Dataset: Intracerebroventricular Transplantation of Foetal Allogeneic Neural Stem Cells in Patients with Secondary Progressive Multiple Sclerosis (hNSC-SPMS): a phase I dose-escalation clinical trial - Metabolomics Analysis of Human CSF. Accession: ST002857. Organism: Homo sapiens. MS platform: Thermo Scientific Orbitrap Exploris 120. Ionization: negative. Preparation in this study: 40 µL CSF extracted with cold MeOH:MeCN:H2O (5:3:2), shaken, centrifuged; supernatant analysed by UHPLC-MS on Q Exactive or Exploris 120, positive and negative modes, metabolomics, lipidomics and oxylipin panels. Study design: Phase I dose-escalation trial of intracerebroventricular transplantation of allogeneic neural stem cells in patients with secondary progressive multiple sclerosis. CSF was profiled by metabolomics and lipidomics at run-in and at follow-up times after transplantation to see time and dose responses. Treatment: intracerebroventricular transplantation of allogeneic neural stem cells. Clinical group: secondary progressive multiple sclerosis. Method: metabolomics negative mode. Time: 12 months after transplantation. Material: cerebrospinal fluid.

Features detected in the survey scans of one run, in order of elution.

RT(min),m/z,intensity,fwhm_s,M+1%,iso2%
1.81,275.1501,8.9e4,1,-,-
1.82,192.0825,2.2e5,1,-,-
1.82,162.0197,1.9e5,1,-,-
1.82,417.2131,1.7e5,1,-,-
1.82,236.0962,6.2e5,1,-,-
1.82,353.1180,1.7e5,2,-,-
1.82,234.0644,1.7e5,1,-,-
1.82,205.0721,1.5e5,1,-,-
1.82,113.0245,9.8e4,60,-,-
1.82,263.0597,9.1e4,1,-,-
1.82,239.1288,9.0e4,2,-,-
1.82,213.1132,8.1e4,3,-,-
1.82,211.0976,6.8e4,5,-,-
1.83,148.0404,1.3e6,1,10,-
1.83,301.1657,3.5e5,1,-,-
1.83,278.9949,3.1e5,1,-,-
1.83,245.1394,2.6e5,1,-,-
1.83,280.9919,1.3e5,1,-,-
1.83,247.0721,1.2e5,1,-,-
1.83,269.1396,8.8e4,4,-,-
1.83,193.0903,7.8e4,1,-,-
1.83,283.1551,6.9e4,4,-,-
1.83,225.0076,1.1e6,1,-,-
1.83,431.2287,8.3e5,1,21,-
1.83,253.1445,6.7e5,1,-,-
1.83,229.1445,5.3e5,1,-,-
1.83,115.0765,3.7e5,2,-,-
1.83,173.1183,3.0e5,2,-,-
1.83,149.0608,2.8e5,1,-,-
1.83,359.1711,1.9e5,1,-,-
1.83,226.0072,1.8e5,1,-,-
1.83,519.1493,1.6e5,1,-,-
1.83,289.1657,1.4e5,1,-,-
1.83,228.1605,1.3e6,1,-,-
1.83,497.1675,5.3e5,1,24,-
1.83,249.0779,4.6e5,1,-,-
1.83,241.1445,1.8e5,4,-,-
1.83,225.1132,1.8e5,1,-,-
1.83,207.1027,1.0e5,2,-,-
1.83,101.0608,9.8e4,70,-,-
1.83,207.0513,9.8e4,2,-,-
1.83,197.1183,8.8e4,4,-,-
1.83,235.1008,7.5e4,4,-,-
1.84,255.0878,5.7e5,1,34,-
1.84,180.0561,3.1e5,1,-,-
1.84,162.0456,3.0e5,1,-,-
1.84,163.0252,2.1e5,1,-,-
1.84,215.0330,1.1e5,2,-,-
1.84,301.0058,8.9e4,1,-,-
1.84,175.0796,1.9e5,4,-,-
1.84,157.0691,1.4e5,3,-,-
1.84,303.1449,1.3e5,2,-,-
1.84,219.0878,1.0e5,1,-,-
1.85,167.0201,1.0e6,1,-,-
1.85,285.1344,7.5e5,1,-,-
1.85,228.0409,3.9e5,1,-,-
1.85,229.0381,2.6e5,1,-,-
1.85,94.9806,1.3e5,2,-,-
1.85,209.0820,1.2e5,2,-,-
1.85,262.0956,9.8e4,1,-,-
1.85,124.0404,8.3e4,15,-,-
1.85,243.1601,1.4e6,1,-,-
1.85,211.0612,1.4e5,1,-,-
1.85,185.0820,1.3e5,3,-,-
1.85,237.0441,1.2e5,2,-,-
1.85,93.0014,1.2e5,3,-,-
1.85,143.0714,9.7e4,28,-,-
1.85,177.0951,9.1e4,4,-,-
1.86,249.1529,2.3e5,1,-,-
1.86,162.0561,1.1e5,1,-,-
1.86,257.1394,1.0e5,6,-,-
1.86,211.1339,1.0e5,4,-,-
1.86,249.1130,9.7e4,1,-,-
1.86,356.0162,9.3e4,4,-,-
1.86,255.1602,8.9e4,4,-,-
1.86,363.0604,8.1e4,4,-,-
1.86,163.0765,7.9e4,2,-,-
1.86,103.0401,3.5e5,5,-,-
1.86,353.0316,2.0e5,4,-,-
1.86,201.1132,1.8e5,2,-,-
1.86,377.0217,1.7e5,5,-,-
1.86,87.0088,1.6e5,13,-,-
1.86,267.1603,1.2e5,2,-,-
1.86,87.0452,8.9e4,6,-,-
1.87,185.1183,9.7e5,1,9,-
1.87,301.0957,6.9e5,6,12,-
1.87,287.0800,4.7e5,6,-,-
1.87,321.0808,2.2e5,5,-,-
1.87,281.0882,1.5e5,6,-,-
1.87,241.1080,9.4e4,2,-,-
1.87,303.1814,9.2e4,2,-,-
1.87,377.0760,9.0e4,3,-,-
1.87,223.1007,8.7e4,3,-,-
1.87,367.0317,8.5e4,4,-,-
1.87,159.9392,8.3e4,16,-,-
1.87,325.1477,6.8e4,2,-,-
1.87,175.0616,4.9e5,1,-,-
1.87,132.8678,2.9e5,3,-,-
1.87,345.0498,1.8e5,9,-,-
1.87,297.1343,1.3e5,2,-,-
